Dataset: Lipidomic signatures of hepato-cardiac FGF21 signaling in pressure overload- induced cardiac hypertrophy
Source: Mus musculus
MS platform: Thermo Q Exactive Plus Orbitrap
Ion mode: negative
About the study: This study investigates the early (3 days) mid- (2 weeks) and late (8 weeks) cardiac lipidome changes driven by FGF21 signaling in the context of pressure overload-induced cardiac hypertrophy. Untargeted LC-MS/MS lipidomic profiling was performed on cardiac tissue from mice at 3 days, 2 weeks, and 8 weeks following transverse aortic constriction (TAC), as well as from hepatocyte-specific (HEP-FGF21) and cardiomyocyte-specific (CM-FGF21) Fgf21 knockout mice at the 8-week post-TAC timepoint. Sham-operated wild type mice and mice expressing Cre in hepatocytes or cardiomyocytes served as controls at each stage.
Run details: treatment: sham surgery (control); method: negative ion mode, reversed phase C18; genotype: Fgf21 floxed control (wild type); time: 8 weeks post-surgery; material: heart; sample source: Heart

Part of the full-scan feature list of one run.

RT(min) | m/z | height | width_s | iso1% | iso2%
18.34 | 621.0383 | 6.3e4 | 56 | - | -
18.34 | 665.0440 | 6.0e4 | 57 | - | -
18.34 | 607.0226 | 5.8e4 | 34 | - | -
18.35 | 242.1760 | 8.0e4 | 73 | - | -
18.35 | 174.9977 | 6.5e4 | 22 | - | -
18.42 | 301.0119 | 6.0e4 | 48 | - | -
18.44 | 425.1104 | 7.5e4 | 64 | - | -
18.44 | 230.9881 | 5.9e4 | 6 | - | -
18.45 | 424.1783 | 1.2e5 | 90 | - | -
18.46 | 183.0087 | 6.5e4 | 11 | - | -
18.46 | 238.9321 | 5.9e4 | 43 | - | -
18.46 | 341.2070 | 5.8e4 | 67 | - | -
18.47 | 421.0121 | 6.8e4 | 113 | - | -
18.47 | 557.0253 | 5.8e4 | 12 | - | -
18.49 | 158.8919 | 1.7e5 | 11 | - | -
18.49 | 521.0443 | 5.8e4 | 18 | - | -
18.50 | 559.0414 | 6.6e4 | 160 | - | -
18.50 | 328.1839 | 6.5e4 | 42 | - | -
18.51 | 373.0109 | 1.1e5 | 55 | - | -
18.51 | 605.0263 | 5.7e4 | 22 | - | -
18.52 | 313.1760 | 7.7e4 | 62 | - | -
18.53 | 617.0257 | 6.7e4 | 14 | - | -
18.53 | 199.8502 | 6.6e4 | 15 | - | -
18.53 | 537.0182 | 6.4e4 | 55 | - | -
18.54 | 645.3274 | 5.9e4 | 58 | - | -
18.55 | 176.8584 | 2.4e5 | 33 | - | -
18.55 | 307.1954 | 7.5e4 | 57 | - | -
18.55 | 625.0502 | 7.2e4 | 248 | - | -
18.55 | 569.0243 | 6.5e4 | 152 | - | -
18.56 | 204.9886 | 1.0e5 | 92 | - | -
18.56 | 726.6421 | 6.3e4 | 4 | - | -
18.56 | 363.0295 | 6.2e4 | 45 | - | -
18.57 | 183.0089 | 6.8e4 | 19 | - | -
18.58 | 230.9880 | 7.8e4 | 3 | - | -
18.59 | 553.0505 | 5.8e4 | 18 | - | -
18.61 | 539.0349 | 5.9e4 | 82 | - | -
18.62 | 399.0267 | 6.1e4 | 35 | - | -
18.62 | 449.0069 | 5.8e4 | 36 | - | -
18.63 | 747.6095 | 1.4e5 | 54 | - | -
18.63 | 305.0232 | 8.6e4 | 57 | - | -
18.63 | 709.6476 | 6.3e4 | 20 | - | -
18.64 | 396.1467 | 1.9e5 | 91 | - | -
18.64 | 653.0449 | 6.0e4 | 38 | - | -
18.64 | 457.0317 | 5.8e4 | 9 | - | -
18.65 | 295.1377 | 7.3e4 | 30 | - | -
18.65 | 509.0244 | 5.9e4 | 23 | - | -
18.67 | 429.0371 | 7.3e4 | 48 | - | -
18.67 | 358.9957 | 6.7e4 | 8 | - | -
18.67 | 1011.7820 | 6.2e4 | 32 | - | -
18.68 | 742.6326 | 2.3e5 | 76 | - | -
18.68 | 764.6076 | 1.0e5 | 80 | - | -
18.68 | 1044.8577 | 9.6e4 | 68 | - | -
18.68 | 487.0205 | 8.6e4 | 84 | - | -
18.68 | 655.0608 | 5.9e4 | 24 | - | -
18.68 | 363.0093 | 5.8e4 | 16 | - | -
18.69 | 308.9982 | 7.5e4 | 182 | - | -
18.69 | 411.1660 | 6.6e4 | 60 | - | -
18.70 | 220.9838 | 7.7e4 | 241 | - | -
18.71 | 381.2323 | 1.2e5 | 49 | - | -
18.71 | 743.6361 | 1.2e5 | 71 | - | -
18.71 | 323.1692 | 8.0e4 | 57 | - | -
18.71 | 1026.8008 | 6.5e4 | 13 | - | -
18.71 | 284.9970 | 5.9e4 | 16 | - | -
18.71 | 597.0557 | 5.8e4 | 26 | - | -
18.72 | 313.1650 | 2.1e5 | 71 | - | -
18.72 | 326.1842 | 1.4e5 | 82 | - | -
18.72 | 218.8772 | 7.3e4 | 9 | - | -
18.72 | 230.9881 | 6.4e4 | 7 | - | -
18.72 | 659.0357 | 6.1e4 | 21 | - | -
18.73 | 601.0306 | 6.7e4 | 17 | - | -
18.74 | 1045.8610 | 8.4e4 | 64 | - | -
18.74 | 332.9985 | 8.2e4 | 207 | - | -
18.74 | 254.0058 | 7.0e4 | 62 | - | -
18.74 | 321.2110 | 6.4e4 | 37 | - | -
18.76 | 181.0529 | 9.6e4 | 49 | - | -
18.76 | 673.3586 | 7.7e4 | 37 | - | -
18.76 | 643.0410 | 6.8e4 | 245 | - | -
18.76 | 718.5751 | 6.4e4 | 66 | - | -
18.76 | 175.0866 | 6.0e4 | 38 | - | -
18.77 | 207.0114 | 2.6e5 | 62 | - | -
18.77 | 353.2161 | 1.3e5 | 52 | - | -
18.77 | 575.0531 | 5.9e4 | 44 | - | -
18.77 | 269.0022 | 5.8e4 | 18 | - | -
18.78 | 746.6076 | 2.7e5 | 73 | - | -
18.78 | 389.0061 | 7.2e4 | 63 | - | -
18.79 | 411.0946 | 6.3e4 | 86 | - | -
18.80 | 763.6045 | 3.8e5 | 77 | - | -
18.80 | 297.1467 | 2.7e5 | 87 | 19 | -
18.80 | 193.8147 | 6.1e4 | 37 | - | -
18.80 | 701.5849 | 5.9e4 | 11 | - | -
18.81 | 210.8478 | 2.3e5 | 3 | - | -
18.81 | 367.2319 | 7.5e4 | 65 | - | -
18.81 | 441.2532 | 6.6e4 | 45 | - | -
18.81 | 735.5826 | 6.4e4 | 67 | - | -
18.81 | 693.0378 | 5.8e4 | 17 | - | -
18.82 | 309.1747 | 3.2e5 | 51 | 17 | -
18.82 | 337.2063 | 1.6e5 | 40 | - | -
18.82 | 397.2270 | 1.2e5 | 60 | - | -
18.82 | 275.1691 | 6.1e4 | 9 | - | -
18.82 | 657.0570 | 5.9e4 | 17 | - | -
18.82 | 563.0163 | 5.9e4 | 21 | - | -
18.83 | 293.1797 | 2.9e5 | 67 | - | -
18.83 | 353.2010 | 2.4e5 | 85 | - | -
18.83 | 659.3431 | 8.4e4 | 56 | - | -
18.83 | 449.0234 | 5.9e4 | 10 | - | -
18.84 | 569.0242 | 5.8e4 | 11 | - | -
18.86 | 581.5270 | 8.8e4 | 17 | 48 | -
18.86 | 591.0478 | 6.6e4 | 189 | - | -
18.87 | 279.1638 | 2.8e5 | 65 | - | -
18.87 | 1028.8694 | 6.0e4 | 25 | - | -
18.88 | 729.6162 | 3.2e5 | 25 | 50 | -
18.88 | 299.1491 | 1.1e5 | 64 | - | -
18.88 | 309.1536 | 7.6e4 | 49 | - | -
18.88 | 245.0039 | 5.9e4 | 5 | - | -
18.89 | 327.1807 | 2.4e5 | 105 | - | -
18.89 | 725.6423 | 1.6e5 | 38 | 35 | -
18.89 | 208.8485 | 8.3e4 | 8 | - | -
18.89 | 1025.7975 | 6.5e4 | 41 | - | -
18.89 | 633.0374 | 6.4e4 | 48 | - | -
18.90 | 212.1034 | 1.3e5 | 80 | - | -
18.90 | 609.5579 | 9.6e4 | 16 | - | -
18.90 | 527.0350 | 7.5e4 | 61 | - | -
18.90 | 417.0173 | 6.6e4 | 68 | - | -
18.91 | 1027.8675 | 8.4e4 | 55 | - | -
18.91 | 673.0517 | 6.5e4 | 34 | - | -
18.91 | 581.0445 | 6.2e4 | 12 | - | -
18.91 | 626.5486 | 6.0e4 | 45 | - | -
18.92 | 353.0048 | 6.0e4 | 71 | - | -
18.92 | 619.0423 | 5.7e4 | 14 | - | -
18.94 | 224.9982 | 7.3e4 | 76 | - | -
18.94 | 603.0476 | 6.7e4 | 4 | - | -
18.94 | 623.0541 | 6.6e4 | 41 | - | -
18.94 | 601.0516 | 6.2e4 | 15 | - | -
18.94 | 595.0228 | 6.2e4 | 51 | - | -
18.94 | 587.0359 | 6.0e4 | 13 | - | -
18.95 | 477.0381 | 1.1e5 | 14 | - | -
18.95 | 579.0279 | 8.3e4 | 116 | - | -
18.95 | 459.0480 | 6.8e4 | 16 | - | -
18.95 | 569.0453 | 6.6e4 | 10 | - | -
18.95 | 541.0508 | 6.5e4 | 19 | - | -
18.95 | 425.0262 | 6.5e4 | 10 | - | -
18.95 | 411.0103 | 5.8e4 | 11 | - | -
18.96 | 176.8584 | 1.3e5 | 4 | - | -
18.96 | 395.0354 | 8.9e4 | 8 | - | -
18.96 | 427.0415 | 7.6e4 | 12 | - | -
18.96 | 609.0386 | 7.5e4 | 55 | - | -
18.96 | 245.0043 | 6.9e4 | 14 | - | -
18.96 | 473.0264 | 6.9e4 | 10 | - | -
18.96 | 377.0452 | 6.7e4 | 7 | - | -
18.96 | 521.0445 | 6.4e4 | 11 | - | -
18.96 | 361.0140 | 5.9e4 | 9 | - | -
18.96 | 489.0212 | 5.9e4 | 7 | - | -
18.97 | 186.9978 | 1.3e5 | 118 | - | -
18.97 | 212.9974 | 9.7e4 | 18 | - | -
18.97 | 577.0321 | 8.8e4 | 69 | - | -
18.97 | 257.0052 | 8.4e4 | 126 | - | -
18.97 | 165.0658 | 8.2e4 | 15 | - | -
18.97 | 210.1241 | 7.7e4 | 11 | - | -
18.97 | 481.0130 | 7.1e4 | 77 | - | -
18.97 | 343.0229 | 6.2e4 | 5 | - | -
18.97 | 393.0204 | 6.2e4 | 9 | - | -
18.97 | 397.0311 | 6.0e4 | 19 | - | -
18.97 | 255.0261 | 5.9e4 | 16 | - | -
18.97 | 274.9960 | 5.8e4 | 144 | - | -
18.97 | 605.0637 | 5.8e4 | 32 | - | -
18.98 | 187.9409 | 3.9e5 | 6 | - | -
18.98 | 267.0101 | 2.1e5 | 3 | - | -
18.98 | 285.0007 | 1.7e5 | 5 | - | -
18.98 | 188.9808 | 1.7e5 | 2 | - | -
18.98 | 286.1413 | 1.6e5 | 6 | - | -
18.98 | 235.0032 | 1.6e5 | 4 | - | -
18.98 | 349.0135 | 1.6e5 | 7 | - | -
18.98 | 299.0163 | 1.5e5 | 6 | - | -
18.98 | 331.0230 | 1.5e5 | 5 | - | -
18.98 | 176.9972 | 1.4e5 | 6 | - | -
18.98 | 220.9873 | 1.4e5 | 2 | - | -
18.98 | 241.0103 | 1.3e5 | 26 | - | -
18.98 | 363.0294 | 1.2e5 | 7 | - | -
18.98 | 381.0202 | 1.2e5 | 6 | - | -
18.98 | 399.0104 | 1.2e5 | 14 | - | -
18.98 | 252.9941 | 1.2e5 | 5 | - | -
18.98 | 413.0260 | 1.2e5 | 8 | - | -
18.98 | 431.0166 | 1.1e5 | 11 | - | -
18.98 | 192.9885 | 1.1e5 | 368 | - | -
18.98 | 154.9914 | 1.1e5 | 6 | - | -
18.98 | 367.0042 | 1.0e5 | 19 | - | -
18.98 | 249.0191 | 1.0e5 | 6 | - | -
18.98 | 337.0299 | 1.0e5 | 19 | - | -
18.98 | 463.0227 | 9.4e4 | 12 | - | -
18.98 | 194.9878 | 9.2e4 | 16 | - | -
18.98 | 171.0065 | 8.8e4 | 14 | - | -
18.98 | 445.0322 | 8.6e4 | 24 | - | -
18.98 | 231.0047 | 8.6e4 | 69 | - | -
18.98 | 495.0288 | 8.0e4 | 50 | - | -
18.98 | 281.0256 | 7.6e4 | 5 | - | -
18.98 | 334.9981 | 7.6e4 | 6 | - | -
18.98 | 509.0442 | 7.5e4 | 37 | - | -
18.98 | 230.1030 | 7.5e4 | 33 | - | -
18.98 | 169.0071 | 7.4e4 | 111 | - | -
18.98 | 313.0322 | 7.2e4 | 8 | - | -
18.98 | 180.9908 | 7.2e4 | 14 | - | -
18.98 | 345.0385 | 7.2e4 | 9 | - | -
18.98 | 239.0145 | 7.2e4 | 14 | - | -
18.98 | 223.0194 | 7.1e4 | 24 | - | -
18.98 | 205.0975 | 7.1e4 | 57 | - | -
18.98 | 513.0192 | 7.1e4 | 69 | - | -
18.98 | 173.0444 | 6.7e4 | 12 | - | -
18.98 | 217.0124 | 6.7e4 | 4 | - | -
18.98 | 269.0056 | 6.6e4 | 9 | - | -
18.98 | 443.0163 | 6.6e4 | 10 | - | -
18.98 | 377.0080 | 6.5e4 | 8 | - | -
18.98 | 409.0148 | 6.3e4 | 4 | - | -
18.98 | 195.0066 | 6.1e4 | 15 | - | -
18.98 | 174.9978 | 6.1e4 | 6 | - | -
18.98 | 507.0285 | 6.0e4 | 10 | - | -
18.98 | 239.1036 | 6.0e4 | 12 | - | -
18.98 | 541.0310 | 5.8e4 | 75 | - | -
19.00 | 197.8514 | 2.6e5 | 2 | - | -
19.00 | 158.9106 | 2.1e5 | 3 | - | -
19.00 | 167.8765 | 2.1e5 | 3 | - | -
19.00 | 190.0865 | 2.0e5 | 8 | - | -
19.00 | 195.8544 | 2.0e5 | 2 | - | -
19.00 | 160.9103 | 1.8e5 | 6 | - | -
19.00 | 258.1097 | 1.7e5 | 6 | - | -
19.00 | 317.0071 | 1.7e5 | 6 | - | -
19.00 | 265.1198 | 1.5e5 | 9 | - | -
19.00 | 200.1032 | 1.5e5 | 12 | - | -
19.00 | 272.1256 | 1.4e5 | 9 | - | -
19.00 | 229.1190 | 1.3e5 | 9 | - | -
19.00 | 225.0876 | 1.1e5 | 10 | - | -
19.00 | 333.0186 | 9.1e4 | 33 | - | -
19.00 | 227.1034 | 8.9e4 | 9 | - | -
19.00 | 230.9881 | 8.2e4 | 10 | - | -
19.00 | 289.0119 | 8.1e4 | 106 | - | -
19.00 | 221.0241 | 7.6e4 | 9 | - | -
19.00 | 152.9957 | 7.3e4 | 28 | - | -
19.00 | 183.1129 | 7.3e4 | 9 | - | -
19.00 | 215.1032 | 7.1e4 | 12 | - | -
19.00 | 247.0035 | 7.1e4 | 3 | - | -
19.00 | 267.0064 | 7.0e4 | 161 | - | -
19.00 | 457.0320 | 6.9e4 | 4 | - | -
19.00 | 271.0212 | 6.6e4 | 19 | - | -
19.00 | 239.1148 | 6.5e4 | 7 | - | -
19.00 | 417.0010 | 6.4e4 | 11 | - | -
19.00 | 335.0141 | 6.4e4 | 8 | - | -
19.00 | 549.0378 | 6.4e4 | 56 | - | -
19.00 | 301.0118 | 6.0e4 | 16 | - | -
19.00 | 215.0131 | 5.8e4 | 14 | - | -
19.00 | 315.0279 | 5.8e4 | 12 | - | -
19.00 | 409.0512 | 5.8e4 | 5 | - | -
19.01 | 184.0970 | 3.0e5 | 8 | - | -
19.01 | 174.0761 | 2.6e5 | 8 | - | -
19.01 | 227.1397 | 1.9e5 | 8 | - | -
19.01 | 281.1624 | 1.7e5 | 6 | - | -
19.01 | 206.9720 | 1.6e5 | 4 | - | -
19.01 | 206.1292 | 1.4e5 | 9 | - | -
19.01 | 201.0873 | 1.3e5 | 6 | - | -
19.01 | 259.0010 | 1.3e5 | 162 | - | -
19.01 | 223.1084 | 1.2e5 | 7 | - | -
19.01 | 295.1780 | 1.0e5 | 5 | - | -
19.01 | 172.0605 | 9.7e4 | 9 | - | -
19.01 | 234.1246 | 9.4e4 | 8 | - | -
19.01 | 226.1193 | 9.3e4 | 9 | - | -
19.01 | 249.9782 | 7.9e4 | 3 | - | -
19.01 | 170.0812 | 7.8e4 | 4 | - | -
19.01 | 240.1352 | 7.4e4 | 6 | - | -
19.01 | 228.1350 | 7.1e4 | 5 | - | -
19.01 | 239.1400 | 7.0e4 | 4 | - | -
19.01 | 216.0872 | 6.6e4 | 7 | - | -
19.01 | 193.0974 | 6.6e4 | 43 | - | -
19.01 | 283.1304 | 6.0e4 | 8 | - | -
19.01 | 243.1350 | 5.8e4 | 6 | - | -
19.02 | 859.5888 | 2.2e5 | 7 | 63 | 21
19.02 | 199.1080 | 2.0e5 | 6 | - | -
19.02 | 247.1088 | 1.6e5 | 11 | - | -
19.02 | 241.1193 | 1.5e5 | 9 | - | -
19.02 | 188.0919 | 1.4e5 | 9 | - | -
19.02 | 255.1352 | 1.3e5 | 9 | - | -
19.02 | 225.1240 | 1.3e5 | 9 | - | -
19.02 | 185.0922 | 1.0e5 | 7 | - | -
19.02 | 211.1082 | 1.0e5 | 7 | - | -
19.02 | 220.1087 | 9.4e4 | 10 | - | -
19.02 | 209.0036 | 9.3e4 | 17 | - | -
19.02 | 237.1243 | 9.0e4 | 15 | - | -
19.02 | 166.0498 | 8.9e4 | 13 | - | -
19.02 | 264.1357 | 8.3e4 | 9 | - | -
19.02 | 246.1247 | 8.3e4 | 9 | - | -
19.02 | 153.0657 | 8.1e4 | 10 | - | -
19.02 | 173.0921 | 7.7e4 | 4 | - | -
19.02 | 240.0988 | 7.3e4 | 8 | - | -
19.02 | 197.0924 | 7.3e4 | 6 | - | -
19.02 | 214.1191 | 7.3e4 | 9 | - | -
19.02 | 248.1405 | 7.1e4 | 7 | - | -
19.02 | 183.0765 | 6.6e4 | 11 | - | -
19.02 | 201.1237 | 6.1e4 | 6 | - | -
19.02 | 294.1830 | 6.1e4 | 25 | - | -
19.02 | 251.1038 | 6.1e4 | 12 | - | -
19.02 | 210.0878 | 6.0e4 | 6 | - | -
19.02 | 282.1464 | 5.8e4 | 3 | - | -
19.03 | 213.1239 | 1.8e5 | 6 | - | -
19.03 | 251.1402 | 1.4e5 | 10 | - | -
19.03 | 182.0925 | 1.3e5 | 8 | - | -
19.03 | 169.0971 | 1.2e5 | 10 | - | -
19.03 | 395.2460 | 1.1e5 | 6 | - | -
19.03 | 238.1195 | 1.0e5 | 8 | - | -
19.03 | 269.1511 | 8.9e4 | 8 | - | -
19.03 | 242.1145 | 8.7e4 | 8 | - | -
19.03 | 296.1256 | 8.5e4 | 10 | - | -
19.03 | 230.1143 | 7.3e4 | 7 | - | -
19.04 | 235.1085 | 1.7e5 | 26 | - | -
19.04 | 280.1671 | 1.2e5 | 7 | - | -
19.04 | 267.1354 | 1.2e5 | 9 | - | -
19.04 | 249.1245 | 1.0e5 | 14 | - | -
19.04 | 224.1036 | 1.0e5 | 7 | - | -
19.04 | 207.1132 | 9.1e4 | 14 | - | -
19.04 | 306.1829 | 7.1e4 | 6 | - | -
19.04 | 221.0927 | 6.4e4 | 8 | - | -
19.04 | 276.1357 | 6.3e4 | 6 | - | -
19.04 | 202.1077 | 5.9e4 | 8 | - | -
19.05 | 158.8919 | 2.8e5 | 16 | - | -
19.05 | 209.0925 | 1.4e5 | 13 | - | -
19.05 | 248.9605 | 1.3e5 | 4 | - | -
19.05 | 188.9972 | 1.1e5 | 16 | - | -
19.05 | 316.9484 | 7.4e4 | 5 | - | -
19.05 | 175.0503 | 7.2e4 | 15 | - | -
19.05 | 230.9883 | 6.8e4 | 8 | - | -
19.05 | 250.1197 | 6.7e4 | 10 | - | -
19.05 | 207.0078 | 6.6e4 | 7 | - | -
19.05 | 233.1293 | 6.2e4 | 25 | - | -
19.05 | 278.1513 | 5.8e4 | 6 | - | -
19.06 | 184.1082 | 6.5e4 | 9 | - | -
19.06 | 266.0241 | 5.9e4 | 6 | - | -
19.09 | 186.8870 | 3.0e5 | 5 | - | -
19.09 | 230.9312 | 1.8e5 | 12 | - | -
19.09 | 235.9305 | 1.1e5 | 13 | - | -
19.09 | 232.9294 | 9.7e4 | 16 | - | -
19.11 | 236.9299 | 2.9e5 | 16 | - | -
19.11 | 234.9292 | 2.0e5 | 15 | - | -
19.11 | 233.9303 | 1.9e5 | 14 | - | -
19.11 | 368.9996 | 8.7e4 | 40 | - | -
19.12 | 159.9744 | 2.9e5 | 9 | 12 | -
19.12 | 224.8797 | 1.9e5 | 5 | - | -
19.12 | 397.8893 | 9.1e4 | 14 | - | -
19.12 | 261.9142 | 6.2e4 | 12 | - | -
19.12 | 546.1221 | 6.2e4 | 10 | - | -
19.14 | 156.9798 | 1.4e5 | 23 | - | -
19.14 | 238.9320 | 1.3e5 | 15 | - | -
19.14 | 291.0446 | 6.3e4 | 11 | - | -
19.15 | 174.8869 | 8.9e4 | 15 | - | -
19.15 | 221.9858 | 6.1e4 | 18 | - | -
19.17 | 172.0967 | 2.5e5 | 44 | - | -
19.17 | 356.9148 | 9.0e4 | 19 | - | -
19.20 | 219.8780 | 3.4e5 | 13 | - | -
19.20 | 160.8850 | 2.7e5 | 10 | - | -
19.20 | 224.8797 | 2.2e5 | 20 | - | -
19.20 | 340.9407 | 1.7e5 | 15 | - | -
19.20 | 381.9447 | 8.3e4 | 13 | - | -
19.20 | 312.8866 | 6.9e4 | 18 | - | -
19.21 | 176.9122 | 6.6e4 | 22 | - | -
19.23 | 218.8772 | 2.1e5 | 28 | - | -
19.23 | 243.9528 | 1.7e5 | 40 | - | -
19.25 | 159.9744 | 2.3e5 | 4 | - | -
19.29 | 222.8402 | 1.0e5 | 23 | - | -
19.29 | 185.9102 | 7.2e4 | 18 | - | -
19.31 | 219.8780 | 3.2e5 | 6 | - | -
19.31 | 183.8551 | 7.0e4 | 26 | - | -
19.32 | 159.9743 | 1.8e5 | 4 | - | -
19.33 | 163.8869 | 2.5e5 | 4 | - | -
19.39 | 178.8576 | 7.5e4 | 13 | - | -
19.45 | 219.8779 | 3.0e5 | 6 | - | -
19.46 | 178.8576 | 8.6e4 | 6 | - | -
19.53 | 326.1881 | 1.4e5 | 24 | - | -
19.57 | 159.8836 | 3.8e5 | 20 | - | -
19.57 | 186.8870 | 3.5e5 | 4 | - | -
19.57 | 178.8576 | 1.0e5 | 7 | - | -
19.58 | 158.8848 | 3.8e5 | 9 | - | -
19.58 | 218.8772 | 1.9e5 | 15 | - | -
19.64 | 219.8779 | 2.9e5 | 7 | - | -
19.65 | 155.8857 | 3.3e5 | 4 | - | -
19.65 | 210.8477 | 6.5e4 | 6 | - | -
19.72 | 158.0810 | 2.6e5 | 9 | - | -
19.73 | 186.8870 | 3.4e5 | 6 | - | -
19.73 | 210.8478 | 6.3e4 | 10 | - | -
19.74 | 330.8575 | 2.1e5 | 34 | - | -
19.75 | 155.8857 | 3.2e5 | 9 | - | -
19.78 | 178.8577 | 1.3e5 | 16 | - | -
19.81 | 176.8582 | 7.1e4 | 11 | - | -
19.82 | 160.8859 | 1.9e5 | 3 | - | -
19.84 | 326.1881 | 1.4e5 | 13 | - | -
19.85 | 218.8772 | 1.6e5 | 5 | - | -
19.87 | 155.8857 | 3.2e5 | 5 | - | -
19.87 | 330.8575 | 2.4e5 | 9 | - | -
19.90 | 159.8836 | 3.4e5 | 2 | - | -
19.95 | 218.8772 | 1.6e5 | 5 | - | -
